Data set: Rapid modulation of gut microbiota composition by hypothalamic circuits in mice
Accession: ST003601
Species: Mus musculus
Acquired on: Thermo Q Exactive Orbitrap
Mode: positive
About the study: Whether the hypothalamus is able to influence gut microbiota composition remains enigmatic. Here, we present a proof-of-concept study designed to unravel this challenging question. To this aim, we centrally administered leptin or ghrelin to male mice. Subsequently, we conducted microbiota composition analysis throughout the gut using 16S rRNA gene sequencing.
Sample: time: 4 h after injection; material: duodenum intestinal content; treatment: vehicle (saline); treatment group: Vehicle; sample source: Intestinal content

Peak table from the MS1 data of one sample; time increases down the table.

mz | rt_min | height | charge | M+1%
140.0680 | 10.06 | 1.9e6 | - | -
255.1336 | 10.06 | 1.8e6 | - | -
132.1053 | 10.06 | 9.3e5 | - | -
132.1070 | 10.06 | 8.5e5 | - | -
257.1466 | 10.06 | 7.5e5 | - | -
253.1176 | 10.06 | 7.4e5 | - | -
156.0420 | 10.06 | 7.2e5 | - | -
361.2074 | 10.06 | 3.4e5 | - | -
92.0023 | 10.06 | 2.7e5 | - | -
67.0292 | 10.06 | 1.5e5 | - | -
231.1448 | 10.11 | 7.0e5 | - | -
129.0658 | 10.11 | 2.4e5 | - | -
82.0418 | 10.11 | 1.9e5 | - | -
521.5111 | 10.11 | 1.7e5 | - | -
302.1708 | 10.11 | 1.2e5 | - | -
152.0705 | 10.16 | 1.5e6 | - | -
317.1813 | 10.16 | 5.3e5 | - | -
280.1286 | 10.16 | 2.5e5 | - | -
245.1605 | 10.21 | 1.4e6 | - | -
75.0756 | 10.21 | 1.3e6 | - | -
143.0814 | 10.21 | 6.8e5 | - | -
124.0886 | 10.21 | 4.8e5 | - | -
759.5725 | 10.21 | 1.7e5 | - | -
402.2338 | 10.21 | 1.2e5 | - | -
496.3388 | 10.21 | 1.0e5 | - | -
76.0757 | 10.27 | 1.7e6 | - | -
246.1446 | 10.27 | 5.2e5 | - | -
161.0919 | 10.27 | 5.0e5 | - | -
132.0656 | 10.27 | 4.8e5 | - | -
320.1811 | 10.27 | 2.3e5 | - | -
117.1024 | 10.27 | 2.2e5 | - | -
347.1923 | 10.27 | 2.0e5 | - | -
192.1229 | 10.27 | 1.4e5 | - | -
64.0159 | 10.32 | 1.5e6 | - | -
141.0658 | 10.32 | 1.4e6 | - | -
79.9897 | 10.32 | 8.9e5 | - | -
79.0291 | 10.32 | 7.3e5 | - | -
108.0682 | 10.32 | 5.8e5 | - | -
67.0418 | 10.32 | 5.5e5 | - | -
120.0655 | 10.32 | 3.9e5 | - | -
515.2812 | 10.32 | 3.2e5 | - | -
187.1076 | 10.32 | 3.1e5 | - | -
247.1285 | 10.32 | 2.5e5 | - | -
111.0554 | 10.32 | 1.5e5 | - | -
387.2231 | 10.32 | 1.4e5 | - | -
354.3361 | 10.32 | 1.1e5 | - | -
782.5679 | 10.32 | 1.0e5 | - | -
82.0526 | 10.32 | 1.0e5 | - | -
81.0251 | 10.32 | 5.8e4 | - | -
74.0964 | 10.37 | 1.5e6 | 1 | 4
196.0967 | 10.37 | 1.4e6 | 1 | 11
128.0705 | 10.37 | 9.9e5 | - | -
165.0770 | 10.37 | 9.1e5 | - | -
105.0423 | 10.37 | 8.9e5 | - | -
130.1591 | 10.37 | 8.6e5 | - | -
134.0811 | 10.37 | 6.5e5 | - | -
309.1374 | 10.37 | 6.2e5 | - | -
94.0526 | 10.37 | 6.1e5 | - | -
74.0601 | 10.37 | 5.6e5 | - | -
122.0963 | 10.37 | 5.1e5 | - | -
88.0757 | 10.37 | 5.0e5 | - | -
219.1337 | 10.37 | 4.7e5 | - | -
123.0967 | 10.37 | 4.3e5 | - | -
148.0968 | 10.37 | 3.7e5 | - | -
92.1102 | 10.37 | 3.4e5 | - | -
200.1644 | 10.37 | 3.3e5 | - | -
66.0340 | 10.37 | 3.3e5 | - | -
76.0393 | 10.37 | 3.2e5 | - | -
520.5083 | 10.37 | 3.2e5 | - | -
116.1069 | 10.37 | 3.1e5 | - | -
186.1487 | 10.37 | 2.9e5 | - | -
234.1486 | 10.37 | 2.8e5 | - | -
142.0861 | 10.37 | 2.8e5 | - | -
190.1072 | 10.37 | 2.6e5 | - | -
88.1120 | 10.37 | 2.4e5 | - | -
148.0602 | 10.37 | 2.3e5 | - | -
257.1603 | 10.37 | 2.2e5 | - | -
353.3239 | 10.37 | 2.1e5 | - | -
391.2180 | 10.37 | 2.0e5 | - | -
318.1655 | 10.37 | 2.0e5 | - | -
274.0224 | 10.37 | 1.9e5 | - | -
142.1226 | 10.37 | 1.9e5 | - | -
218.1208 | 10.37 | 1.6e5 | - | -
127.0864 | 10.37 | 1.5e5 | - | -
297.1436 | 10.37 | 1.1e5 | - | -
112.0758 | 10.37 | 1.0e5 | - | -
373.2075 | 10.37 | 1.0e5 | - | -
205.1007 | 10.37 | 9.6e4 | - | -
138.1219 | 10.37 | 9.3e4 | - | -
100.1120 | 10.37 | 8.7e4 | - | -
170.1175 | 10.37 | 8.7e4 | - | -
377.3238 | 10.37 | 8.3e4 | - | -
68.0496 | 10.37 | 7.4e4 | - | -
152.0817 | 10.37 | 7.0e4 | - | -
175.1074 | 10.43 | 1.5e6 | - | -
133.0317 | 10.43 | 1.1e6 | - | -
162.1045 | 10.43 | 9.3e5 | - | -
122.0270 | 10.43 | 7.5e5 | - | -
132.0969 | 10.43 | 6.7e5 | - | -
152.0540 | 10.43 | 6.2e5 | - | -
106.0862 | 10.43 | 5.3e5 | - | -
83.0625 | 10.43 | 4.0e5 | - | -
357.2490 | 10.43 | 3.0e5 | - | -
204.1341 | 10.43 | 3.0e5 | - | -
138.0487 | 10.43 | 2.5e5 | - | -
83.0638 | 10.43 | 1.9e5 | - | -
184.1331 | 10.43 | 1.5e5 | - | -
155.0687 | 10.43 | 1.5e5 | - | -
158.0679 | 10.43 | 1.4e5 | - | -
147.0764 | 10.43 | 1.2e5 | - | -
182.0303 | 10.43 | 1.1e5 | - | -
104.0529 | 10.43 | 9.7e4 | - | -
136.0426 | 10.43 | 9.3e4 | - | -
103.0542 | 10.43 | 9.3e4 | - | -
502.4972 | 10.43 | 8.0e4 | - | -
201.1232 | 10.43 | 7.9e4 | - | -
131.0492 | 10.43 | 7.4e4 | - | -
344.2271 | 10.43 | 7.4e4 | - | -
155.1179 | 10.43 | 7.2e4 | - | -
155.0814 | 10.43 | 6.6e4 | - | -
80.0369 | 10.43 | 6.3e4 | - | -
210.1124 | 10.43 | 6.1e4 | - | -
110.0544 | 10.43 | 5.9e4 | - | -
125.1073 | 10.43 | 5.8e4 | - | -
267.1335 | 10.48 | 1.6e6 | - | -
178.0863 | 10.48 | 4.5e5 | - | -
127.0502 | 10.48 | 2.1e5 | - | -
276.1550 | 10.48 | 1.6e5 | - | -
219.0796 | 10.48 | 1.2e5 | - | -
184.0730 | 10.48 | 6.0e4 | - | -
75.0553 | 10.48 | 5.4e4 | - | -
406.0500 | 10.53 | 1.0e6 | - | -
348.1760 | 10.53 | 5.0e4 | - | -
112.8957 | 10.64 | 1.5e6 | - | -
114.8926 | 10.64 | 4.6e5 | - | -
80.0083 | 10.64 | 4.5e5 | - | -
162.1255 | 10.64 | 2.8e5 | - | -
198.8543 | 10.64 | 1.5e5 | - | -
139.9146 | 10.64 | 1.3e5 | - | -
140.0470 | 10.64 | 1.1e5 | - | -
106.9506 | 10.64 | 1.1e5 | - | -
79.9813 | 10.64 | 9.2e4 | - | -
154.0262 | 10.64 | 9.0e4 | - | -
116.8909 | 10.64 | 7.0e4 | - | -
163.1096 | 10.70 | 1.6e6 | - | -
284.0292 | 10.70 | 1.4e6 | - | -
544.7296 | 10.70 | 1.4e6 | - | -
626.6927 | 10.70 | 1.2e6 | - | -
80.9867 | 10.70 | 1.1e6 | - | -
628.6905 | 10.70 | 7.6e5 | - | -
294.8429 | 10.70 | 7.6e5 | - | -
710.6540 | 10.70 | 6.4e5 | - | -
220.9012 | 10.70 | 6.3e5 | - | -
103.0390 | 10.70 | 6.2e5 | - | -
712.6521 | 10.70 | 5.3e5 | - | -
126.9207 | 10.70 | 5.3e5 | - | -
210.8820 | 10.70 | 4.8e5 | - | -
280.8181 | 10.70 | 4.7e5 | - | -
121.0162 | 10.70 | 4.4e5 | - | -
136.9401 | 10.70 | 4.1e5 | - | -
140.9948 | 10.70 | 3.3e5 | - | -
378.8044 | 10.70 | 3.2e5 | - | -
794.6143 | 10.70 | 3.0e5 | - | -
304.8624 | 10.70 | 3.0e5 | - | -
367.9904 | 10.70 | 2.8e5 | - | -
282.8156 | 10.70 | 2.8e5 | - | -
168.9302 | 10.70 | 2.5e5 | - | -
546.7273 | 10.70 | 2.4e5 | - | -
196.8571 | 10.70 | 2.4e5 | - | -
274.8729 | 10.70 | 2.0e5 | - | -
190.9118 | 10.70 | 1.9e5 | - | -
462.7655 | 10.70 | 1.9e5 | - | -
630.6879 | 10.70 | 1.8e5 | - | -
388.8232 | 10.70 | 1.7e5 | - | -
796.6119 | 10.70 | 1.7e5 | - | -
286.0275 | 10.70 | 1.6e5 | - | -
121.0648 | 10.70 | 1.5e5 | - | -
82.9848 | 10.70 | 1.3e5 | - | -
880.5749 | 10.70 | 1.2e5 | - | -
450.7378 | 10.70 | 1.1e5 | - | -
82.0077 | 10.70 | 8.3e4 | - | -
79.9875 | 10.75 | 1.7e6 | - | -
79.9704 | 10.75 | 8.4e5 | - | -
122.9208 | 10.75 | 4.4e5 | - | -
189.0171 | 10.75 | 2.5e5 | - | -
122.8875 | 10.75 | 1.9e5 | - | -
162.0987 | 10.75 | 1.7e5 | - | -
472.7844 | 10.75 | 1.6e5 | - | -
222.8997 | 10.75 | 1.1e5 | - | -
81.9680 | 10.75 | 8.6e4 | - | -
138.0913 | 10.80 | 1.6e6 | - | -
115.0866 | 10.80 | 7.3e5 | - | -
187.1076 | 10.80 | 7.1e5 | - | -
131.1179 | 10.80 | 6.8e5 | - | -
111.0440 | 10.80 | 5.2e5 | - | -
87.0441 | 10.80 | 5.0e5 | - | -
101.0597 | 10.80 | 4.9e5 | - | -
76.0757 | 10.80 | 4.8e5 | - | -
117.0677 | 10.80 | 2.9e5 | - | -
89.0709 | 10.80 | 1.9e5 | - | -
